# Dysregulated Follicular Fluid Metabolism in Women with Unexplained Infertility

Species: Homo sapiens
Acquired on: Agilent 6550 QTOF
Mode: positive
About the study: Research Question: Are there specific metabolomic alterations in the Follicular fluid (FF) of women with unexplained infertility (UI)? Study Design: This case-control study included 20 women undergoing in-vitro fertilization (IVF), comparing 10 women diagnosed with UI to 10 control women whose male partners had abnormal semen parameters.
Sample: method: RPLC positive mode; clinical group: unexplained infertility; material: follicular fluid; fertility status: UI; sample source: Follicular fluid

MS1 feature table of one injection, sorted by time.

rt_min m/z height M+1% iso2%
17.21 536.5718 4.3e2 - -
17.21 476.6162 4.3e2 - -
17.21 287.9391 4.0e2 - -
17.25 144.1008 1.2e4 15 -
17.25 152.0563 5.0e3 12 -
17.25 132.1012 2.9e3 - -
17.25 112.0990 2.0e3 - -
17.25 333.1024 1.6e3 20 -
17.25 137.0954 1.4e3 - -
17.25 190.8470 1.1e3 - -
17.25 368.7156 1.0e3 - -
17.25 165.0899 9.9e2 - -
17.25 117.0693 9.9e2 - -
17.25 109.0641 9.6e2 - -
17.25 146.0603 9.1e2 - -
17.25 151.0827 9.0e2 - -
17.25 420.6564 7.8e2 - -
17.25 118.0647 7.5e2 - -
17.25 112.0829 6.3e2 - -
17.25 157.0966 6.2e2 - -
17.25 120.0441 5.8e2 - -
17.25 484.6318 5.7e2 - -
17.25 370.7132 5.5e2 - -
17.25 145.1324 5.2e2 - -
17.25 134.8858 4.9e2 - -
17.25 436.6293 4.7e2 - -
17.25 312.7543 4.3e2 - -
17.25 345.1676 4.2e2 - -
17.25 594.5314 3.6e2 - -
17.29 179.0235 1.1e3 - -
17.29 120.0844 8.5e2 - -
17.29 364.7209 6.6e2 - -
17.29 424.6753 6.5e2 - -
17.29 138.0900 4.7e2 - -
17.29 198.8614 4.0e2 - -
17.33 148.9437 3.3e3 - -
17.33 370.3521 1.1e3 - -
17.33 128.0247 1.1e3 - -
17.33 125.0591 7.9e2 - -
17.33 384.3325 5.4e2 - -
17.33 137.1317 5.4e2 - -
17.33 289.9357 4.5e2 - -
17.33 302.7431 3.8e2 - -
17.35 178.1211 1.1e3 - -
17.35 252.1428 9.2e2 - -
17.35 137.0430 7.9e2 - -
17.35 198.1220 7.3e2 - -
17.35 222.1110 7.2e2 - -
17.35 258.8161 4.2e2 - -
17.35 542.5908 3.6e2 - -
17.35 199.9757 3.4e2 - -
17.37 135.1159 9.1e2 - -
17.37 123.0431 6.8e2 - -
17.37 256.8184 6.4e2 - -
17.37 140.0687 5.9e2 - -
17.37 159.0779 5.7e2 - -
17.37 202.0442 5.4e2 - -
17.37 244.1035 4.1e2 - -
17.37 146.0914 3.9e2 - -
17.37 258.1073 3.3e2 - -
17.38 148.0400 5.6e2 - -
17.38 154.1307 5.6e2 - -
17.38 157.0683 3.4e2 - -
17.42 161.0834 7.7e2 - -
17.42 139.9864 5.0e2 - -
17.42 145.9654 4.2e2 - -
17.45 175.0171 8.0e2 - -
17.45 170.1272 4.3e2 - -
17.45 172.1147 4.0e2 - -
17.49 133.0434 5.9e2 - -
17.49 133.9846 4.9e2 - -
17.53 209.0748 2.0e3 - -
17.53 193.0809 7.8e2 - -
17.53 221.1125 6.1e2 - -
17.53 191.0826 5.8e2 - -
17.53 128.9620 4.9e2 - -
17.54 177.0689 5.9e3 13 -
17.54 171.1117 3.3e3 - -
17.54 197.0304 1.6e3 - -
17.54 147.0220 1.0e3 - -
17.54 161.0377 9.8e2 - -
17.54 101.0177 9.3e2 - -
17.54 200.0149 5.6e2 - -
17.54 217.0124 5.4e2 - -
17.54 192.9368 5.0e2 - -
17.54 205.0835 3.5e2 - -
17.54 198.0745 3.1e2 - -
17.54 316.0139 2.9e2 - -
17.59 119.0276 5.4e3 - -
17.59 162.0518 1.3e3 - -
17.59 114.9834 1.2e3 - -
17.59 207.0789 8.8e2 - -
17.59 115.0743 6.7e2 - -
17.59 273.0120 4.6e2 - -
17.59 188.1749 3.8e2 - -
17.62 129.1013 1.1e4 - -
17.62 199.0003 5.5e3 - -
17.62 376.8964 1.2e3 - -
17.62 137.0392 9.9e2 - -
17.62 259.0564 8.4e2 - -
